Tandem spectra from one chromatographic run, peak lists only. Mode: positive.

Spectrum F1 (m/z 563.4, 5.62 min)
# m/z	Abund
149.0	21
299.9	22
373.8	23
381.0	22
407.4	20
411.6	27
462.2	23
478.8	28
512.3	20
563.4	100

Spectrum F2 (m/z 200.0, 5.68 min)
# m/z	Abund
86.7	42
110.3	39
122.9	67
139.0	95
140.0	37
141.0	43
157.0	82
159.0	93
175.0	100
177.0	67

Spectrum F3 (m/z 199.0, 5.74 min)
# m/z	Abund
77.0	45
86.1	49
123.0	57
139.0	40
149.0	42
159.0	100
162.0	42
175.0	63
176.0	44
177.0	63

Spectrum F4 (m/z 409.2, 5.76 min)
# m/z	Abund
203.0	16
237.1	18
242.4	13
332.9	12
341.2	13
352.8	14
354.9	14
358.8	14
367.1	14
409.2	100

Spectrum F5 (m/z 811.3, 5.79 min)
# m/z	Abund
137.3	5
142.0	6
289.9	5
413.8	5
425.1	100
425.2	5
426.1	43
427.1	21
428.1	7
608.2	5

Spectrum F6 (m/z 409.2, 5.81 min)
# m/z	Abund
131.7	13
141.0	12
181.1	14
289.1	13
314.2	11
316.4	12
368.9	13
375.5	13
409.2	100
409.2	20

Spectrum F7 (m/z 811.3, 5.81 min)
# m/z	Abund
127.6	14
352.9	15
370.6	17
425.1	100
425.2	15
426.1	39
429.1	14
516.7	19
585.8	17
639.7	16

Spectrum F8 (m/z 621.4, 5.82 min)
# m/z	Abund
129.1	50
158.2	36
273.0	36
289.1	33
325.8	36
409.2	62
421.8	39
447.3	37
540.7	34
621.4	100

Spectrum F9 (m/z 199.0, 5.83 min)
# m/z	Abund
78.0	25
112.5	22
123.0	30
139.0	55
141.0	24
156.0	26
157.0	100
159.0	43
175.0	58
177.0	38

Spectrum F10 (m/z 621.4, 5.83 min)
# m/z	Abund
203.1	18
402.9	19
409.2	37
455.3	26
467.3	24
471.3	23
496.8	19
535.2	16
548.1	20
621.4	100

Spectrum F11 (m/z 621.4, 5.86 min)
# m/z	Abund
107.1	29
213.8	20
236.9	20
280.2	22
340.8	25
350.8	23
436.1	22
480.3	25
619.4	20
621.4	100

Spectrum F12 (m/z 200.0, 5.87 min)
# m/z	Abund
47.1	58
122.9	47
139.9	48
157.0	100
158.0	54
159.0	42
161.0	43
175.0	54
176.0	47
177.0	45

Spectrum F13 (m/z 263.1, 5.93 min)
# m/z	Abund
132.0	29
190.1	32
205.1	25
206.1	60
208.1	28
217.1	27
219.1	55
234.1	24
235.1	67
263.1	100

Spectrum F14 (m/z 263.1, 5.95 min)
# m/z	Abund
132.0	29
166.1	28
180.1	31
190.1	31
205.1	26
206.1	61
219.1	35
234.1	29
235.1	100
263.1	88

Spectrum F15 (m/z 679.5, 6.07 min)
# m/z	Abund
219.1	23
242.9	26
379.2	24
393.3	25
409.2	27
481.8	30
544.8	23
552.5	30
676.9	22
679.5	100

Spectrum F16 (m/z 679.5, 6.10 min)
# m/z	Abund
135.0	21
314.1	22
466.9	15
541.4	20
549.2	20
558.2	16
566.1	15
593.8	20
605.3	16
679.5	100

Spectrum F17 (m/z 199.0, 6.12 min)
# m/z	Abund
85.5	31
123.0	45
127.9	30
141.0	44
141.0	36
144.1	33
157.0	31
159.0	59
160.0	26
175.0	100

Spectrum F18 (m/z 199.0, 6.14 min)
# m/z	Abund
101.6	33
113.9	34
139.0	38
157.0	54
157.0	41
158.0	34
159.0	35
175.0	100
175.0	51
177.0	30

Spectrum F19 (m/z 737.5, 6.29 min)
# m/z	Abund
395.2	18
434.9	15
467.3	14
488.8	17
514.2	15
533.3	16
566.8	21
609.7	24
702.5	16
737.5	100

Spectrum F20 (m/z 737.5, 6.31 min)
# m/z	Abund
257.0	11
275.0	15
407.1	11
411.2	12
512.8	16
607.8	12
673.2	11
737.2	14
737.4	15
737.5	100

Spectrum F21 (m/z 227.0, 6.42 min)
# m/z	Abund
102.0	35
105.0	30
115.1	43
128.9	52
152.1	35
175.0	29
183.1	45
185.0	100
191.9	35
203.9	33

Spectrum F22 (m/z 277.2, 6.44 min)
# m/z	Abund
56.8	49
119.0	55
165.9	50
188.9	46
195.0	49
203.9	46
213.9	60
232.9	66
235.0	100
254.9	50

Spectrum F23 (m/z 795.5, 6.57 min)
# m/z	Abund
181.0	19
221.1	19
382.9	18
537.3	20
543.3	24
563.8	19
629.6	21
641.1	18
661.2	19
795.5	100

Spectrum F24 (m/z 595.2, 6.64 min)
# m/z	Abund
125.0	30
149.0	27
161.0	34
253.1	26
278.2	26
361.2	27
430.3	28
499.3	26
503.9	33
595.2	100

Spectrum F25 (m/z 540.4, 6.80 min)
# m/z	Abund
102.1	26
283.3	88
284.3	89
294.2	30
300.3	34
340.3	100
341.3	91
343.3	27
377.5	28
540.4	30

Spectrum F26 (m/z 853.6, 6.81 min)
# m/z	Abund
175.0	34
322.9	24
362.7	23
525.2	27
529.7	26
641.8	27
704.7	36
714.2	32
734.7	29
853.6	100

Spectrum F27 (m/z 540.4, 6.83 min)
# m/z	Abund
102.1	78
133.0	39
181.1	40
233.2	45
283.3	100
284.9	42
292.5	45
307.9	38
341.3	39
540.4	49

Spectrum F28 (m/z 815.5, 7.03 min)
# m/z	Abund
267.8	21
290.9	23
305.2	24
311.3	24
436.2	35
484.8	31
588.9	28
622.7	29
747.3	24
815.5	100

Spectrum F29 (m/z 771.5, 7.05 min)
# m/z	Abund
159.0	17
226.9	47
234.0	18
282.9	23
378.3	19
577.1	17
614.9	17
685.3	24
685.4	19
771.5	100

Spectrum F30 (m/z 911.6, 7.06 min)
# m/z	Abund
135.0	46
227.0	43
311.2	59
325.1	52
447.2	59
461.3	51
528.1	47
634.8	49
744.6	49
911.6	100

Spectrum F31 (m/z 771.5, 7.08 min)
# m/z	Abund
135.0	26
159.0	25
226.9	31
282.9	29
453.3	23
499.4	25
507.3	23
520.3	33
595.8	24
771.5	100

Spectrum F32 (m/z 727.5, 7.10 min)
# m/z	Abund
172.8	10
227.1	11
263.1	10
277.1	11
281.1	12
308.1	10
322.9	15
329.2	11
331.2	11
727.5	100

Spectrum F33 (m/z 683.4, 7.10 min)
# m/z	Abund
112.1	11
155.1	11
332.2	11
419.2	17
503.3	11
557.3	14
617.4	13
680.5	12
681.5	11
683.4	100

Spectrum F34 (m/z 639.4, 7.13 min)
# m/z	Abund
64.4	14
88.1	15
149.1	14
155.1	15
170.1	15
171.1	14
218.5	15
353.2	15
553.3	36
639.4	100

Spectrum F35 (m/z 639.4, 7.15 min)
# m/z	Abund
196.4	13
216.1	12
287.2	12
371.2	11
375.2	16
469.3	12
529.3	12
626.7	11
639.4	100
639.5	20

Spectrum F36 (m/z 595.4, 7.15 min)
# m/z	Abund
174.6	13
201.4	13
232.1	15
331.2	13
370.7	12
375.2	13
409.2	12
481.9	14
509.3	17
595.4	100

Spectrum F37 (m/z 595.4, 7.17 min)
# m/z	Abund
142.1	15
155.1	12
171.1	14
199.1	11
471.3	9
509.3	28
523.3	13
581.4	9
592.7	13
595.4	100

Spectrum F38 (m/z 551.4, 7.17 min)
# m/z	Abund
111.0	16
115.0	18
248.1	16
311.2	17
322.0	18
333.7	18
341.3	17
465.2	38
546.8	17
551.4	100

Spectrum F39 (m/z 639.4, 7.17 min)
# m/z	Abund
82.9	30
115.1	44
181.1	29
199.1	34
220.9	28
229.1	35
257.1	29
279.1	28
281.2	32
639.4	100

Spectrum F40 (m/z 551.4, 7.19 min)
# m/z	Abund
81.1	9
139.1	8
155.1	8
235.1	9
271.1	9
323.6	9
371.2	9
465.2	20
534.0	9
551.4	100

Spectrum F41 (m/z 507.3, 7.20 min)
# m/z	Abund
139.1	11
155.1	11
171.1	13
243.1	11
326.9	10
335.8	10
437.2	10
504.8	12
505.3	10
507.3	100

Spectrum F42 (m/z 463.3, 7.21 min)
# m/z	Abund
113.3	21
188.1	20
189.0	23
207.2	29
291.0	23
324.9	21
367.5	21
461.3	25
461.3	22
463.3	100

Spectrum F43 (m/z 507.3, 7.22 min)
# m/z	Abund
54.8	12
129.0	19
142.1	12
147.1	12
158.1	12
171.1	12
172.1	12
259.1	18
421.2	15
507.3	100

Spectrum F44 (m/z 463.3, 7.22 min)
# m/z	Abund
137.1	13
156.1	13
199.1	11
215.1	13
319.3	12
338.9	12
349.2	13
377.2	15
460.4	11
463.3	100

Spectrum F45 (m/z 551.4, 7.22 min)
# m/z	Abund
64.3	25
141.0	26
245.1	28
325.2	27
369.9	25
425.3	29
518.8	29
549.3	25
549.4	33
551.4	100

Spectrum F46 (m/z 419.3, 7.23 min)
# m/z	Abund
162.1	17
196.3	15
200.1	17
222.9	16
267.9	15
361.3	14
363.2	14
370.1	14
419.3	100
419.3	15

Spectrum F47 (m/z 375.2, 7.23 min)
# m/z	Abund
248.1	21
252.8	32
263.1	25
277.2	21
281.6	12
282.7	11
328.5	23
333.5	6
373.2	14
375.2	100

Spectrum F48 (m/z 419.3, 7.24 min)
# m/z	Abund
166.7	6
171.1	6
191.9	8
222.9	6
238.1	7
256.9	6
270.1	6
293.1	10
419.3	100
419.3	23

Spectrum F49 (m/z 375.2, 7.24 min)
# m/z	Abund
69.0	18
148.7	13
160.1	17
171.1	17
249.1	18
250.1	16
284.1	15
317.1	17
322.1	15
375.2	100

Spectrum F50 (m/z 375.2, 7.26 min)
# m/z	Abund
169.1	18
206.9	18
219.9	15
244.7	15
249.1	17
289.2	17
315.2	14
342.9	15
370.1	16
375.2	100

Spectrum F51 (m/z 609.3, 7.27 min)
# m/z	Abund
72.9	16
195.1	20
203.3	16
287.2	16
307.2	20
341.1	18
477.9	24
493.3	16
498.4	17
609.3	100

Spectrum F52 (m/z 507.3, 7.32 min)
# m/z	Abund
64.2	41
109.1	36
167.1	30
181.0	32
203.1	29
263.1	29
432.9	30
447.3	39
505.4	30
507.3	100

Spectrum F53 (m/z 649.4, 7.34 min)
# m/z	Abund
194.6	26
217.1	28
223.1	26
240.9	32
263.1	31
312.9	27
351.0	32
563.3	28
647.4	27
649.5	100

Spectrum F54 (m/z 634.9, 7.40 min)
# m/z	Abund
142.6	42
159.0	46
205.1	43
211.2	40
227.0	100
263.2	47
277.1	47
282.7	44
293.9	47
367.2	44

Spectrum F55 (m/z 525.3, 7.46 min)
# m/z	Abund
97.1	24
105.2	27
157.7	20
276.9	24
277.2	23
331.2	24
334.9	25
486.1	23
523.3	24
525.4	100

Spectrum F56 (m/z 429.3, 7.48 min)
# m/z	Abund
104.0	34
110.1	31
135.9	35
159.0	31
193.1	31
295.1	41
311.3	40
351.5	30
358.1	29
429.3	100

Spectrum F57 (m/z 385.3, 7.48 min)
# m/z	Abund
177.6	5
198.4	19
198.6	3
251.1	15
255.1	15
316.9	14
319.1	10
324.3	14
330.4	15
385.3	100

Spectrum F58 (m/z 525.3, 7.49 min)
# m/z	Abund
159.0	19
209.1	15
261.1	24
268.6	20
291.2	16
324.8	15
392.6	17
518.5	15
523.6	15
525.4	100

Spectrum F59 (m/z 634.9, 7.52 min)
# m/z	Abund
158.1	33
193.1	34
195.1	36
226.9	100
250.0	34
407.3	39
426.9	48
475.4	38
501.3	35
598.4	36

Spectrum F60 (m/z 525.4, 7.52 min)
# m/z	Abund
137.1	11
170.0	10
195.1	13
241.1	14
261.9	13
285.1	12
352.9	14
371.2	15
523.3	11
525.3	100

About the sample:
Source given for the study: Actinomyces
Instrument: maXis
Title: ICBG Stuffs Upload
Accession: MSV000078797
